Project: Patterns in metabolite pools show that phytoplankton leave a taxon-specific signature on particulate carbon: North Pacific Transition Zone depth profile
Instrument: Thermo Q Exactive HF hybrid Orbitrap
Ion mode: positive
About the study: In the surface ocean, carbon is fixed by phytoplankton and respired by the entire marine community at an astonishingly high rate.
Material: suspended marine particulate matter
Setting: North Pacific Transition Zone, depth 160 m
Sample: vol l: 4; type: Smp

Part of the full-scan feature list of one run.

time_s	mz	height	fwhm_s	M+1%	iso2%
1086	208.074	5.8e4	18	-	-
1086	238.988	3.7e4	45	-	-
1086	279.159	6.1e4	11	-	-
1086	213.094	3.8e4	13	-	-
1087	148.097	4.6e4	39	-	-
1087	501.949	4.3e4	16	-	-
1088	195.121	3.5e4	27	-	-
1089	440.996	6.9e4	39	-	-
1089	504.913	5.2e4	20	-	-
1090	123.394	5.4e4	25	-	-
1090	210.087	3.8e4	13	-	-
1090	156.983	3.6e4	33	-	-
1091	192.889	6.4e4	81	-	-
1091	97.001	3.9e4	23	-	-
1091	123.112	3.5e4	16	-	-
1092	267.976	4.7e4	40	-	-
1092	126.077	4.0e4	43	-	-
1092	155.107	3.8e4	43	-	-
1093	227.537	5.1e4	20	-	-
1093	154.005	3.8e4	42	-	-
1094	126.077	4.5e4	26	-	-
1094	134.117	3.4e4	15	-	-
1095	115.059	1.2e5	4	-	-
1095	180.054	7.0e4	113	-	-
1095	277.199	3.9e4	27	-	-
1095	165.008	3.5e4	39	-	-
1095	227.024	4.4e4	47	-	-
1095	74.033	4.3e4	125	-	-
1095	127.050	4.0e4	124	-	-
1096	413.997	6.2e4	32	-	-
1096	412.948	4.3e4	60	-	-
1096	365.207	3.6e4	13	-	-
1096	528.353	3.6e4	26	-	-
1096	101.985	3.4e4	27	-	-
1097	173.992	5.0e4	34	-	-
1098	74.531	5.0e4	87	-	-
1099	270.279	3.6e4	17	-	-
1100	438.998	2.0e5	356	-	-
1101	106.038	8.1e4	14	-	-
1101	185.032	4.3e4	21	-	-
1102	147.977	5.5e4	162	-	-
1102	154.036	3.5e4	22	-	-
1102	142.097	3.4e4	13	-	-
1103	115.060	8.8e4	9	-	-
1103	105.034	3.6e4	75	-	-
1104	352.015	3.5e4	9	-	-
1107	456.958	5.1e4	21	-	-
1107	158.027	4.8e4	26	-	-
1107	140.997	4.1e4	9	-	-
1107	185.032	4.1e4	24	-	-
1107	603.894	3.8e4	39	-	-
1107	210.087	3.8e4	13	-	-
1107	130.123	3.5e4	13	-	-
1108	181.051	9.3e4	149	-	-
1108	370.991	5.9e4	52	-	-
1108	712.878	4.6e4	10	47	-
1109	86.097	5.3e4	20	-	-
1109	626.909	4.9e4	9	-	-
1109	165.102	3.5e4	11	-	-
1110	85.085	3.6e4	17	-	-
1111	115.059	1.1e5	15	-	-
1113	227.534	5.1e4	17	-	-
1113	327.001	5.0e4	75	-	-
1113	496.917	4.6e4	42	-	-
1115	458.971	4.4e4	22	-	-
1115	326.844	3.7e4	10	-	-
1115	123.964	3.6e4	18	-	-
1115	82.053	3.4e4	7	-	-
1115	142.064	3.4e4	53	-	-
1116	105.954	1.3e5	89	-	-
1116	163.075	5.8e4	20	-	-
1117	352.015	3.5e4	19	-	-
1118	185.095	4.5e4	35	-	-
1118	206.077	3.7e4	42	-	-
1119	113.091	3.5e4	59	-	-
1119	266.223	3.5e4	19	-	-
1121	195.121	4.2e4	51	-	-
1122	351.018	4.9e4	96	-	-
1122	441.993	4.4e4	33	-	-
1123	271.974	6.3e4	194	-	-
1124	110.072	1.6e5	86	-	-
1124	227.534	4.2e4	6	-	-
1124	126.077	4.1e4	19	-	-
1124	140.015	3.7e4	10	-	-
1124	164.178	3.5e4	29	-	-
1125	124.076	4.0e4	33	-	-
1127	115.059	1.4e5	26	-	-
1127	234.918	9.0e4	170	-	-
1127	142.086	4.7e4	93	-	-
1127	151.098	4.6e4	49	-	-
1127	195.088	4.2e4	31	-	-
1127	313.143	4.1e4	11	-	-
1127	137.071	3.5e4	22	-	-
1131	141.000	3.8e4	47	-	-
1131	108.081	4.0e4	22	-	-
1131	130.098	3.8e4	48	-	-
1132	322.847	5.6e4	44	-	-
1132	147.113	3.9e4	6	-	-
1132	184.037	3.5e4	19	-	-
1132	206.077	3.5e4	10	-	-
